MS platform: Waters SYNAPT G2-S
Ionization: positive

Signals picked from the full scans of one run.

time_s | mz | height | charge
81 | 365.102 | 1.4e4 | -
81 | 289.110 | 1.4e4 | -
83 | 822.328 | 2.3e4 | 1
83 | 321.173 | 1.9e4 | -
83 | 981.274 | 1.3e4 | 1
83 | 980.273 | 1.2e4 | -
83 | 766.267 | 9.3e3 | -
84 | 738.234 | 3.0e4 | 1
84 | 794.260 | 2.0e4 | 1
84 | 907.256 | 1.7e4 | -
85 | 724.218 | 1.8e4 | 1
85 | 806.235 | 1.3e4 | 1
87 | 922.417 | 1.5e4 | -
89 | 855.678 | 1.2e4 | -
90 | 815.647 | 1.5e4 | -
91 | 841.663 | 1.3e4 | 1
92 | 843.678 | 1.9e4 | 1
92 | 801.632 | 1.0e4 | -
92 | 789.631 | 9.4e3 | -
93 | 731.133 | 5.6e5 | 1
93 | 337.146 | 1.4e5 | 1
93 | 353.120 | 1.1e5 | 1
93 | 857.692 | 1.6e4 | 1
93 | 845.691 | 1.5e4 | 1
93 | 509.285 | 9.8e3 | -
93 | 816.649 | 9.1e3 | -
94 | 1097.233 | 2.0e4 | 1
94 | 457.270 | 2.0e4 | 1
94 | 829.662 | 1.8e4 | 1
94 | 429.238 | 1.7e4 | 1
94 | 817.661 | 1.5e4 | 1
94 | 831.677 | 1.5e4 | -
94 | 869.694 | 1.4e4 | 1
94 | 381.250 | 1.1e4 | -
95 | 715.159 | 1.4e5 | 1
98 | 395.111 | 1.0e4 | -
99 | 279.104 | 2.2e5 | 1
99 | 367.100 | 1.3e4 | -
100 | 295.078 | 2.5e5 | 1
100 | 427.156 | 1.6e4 | -
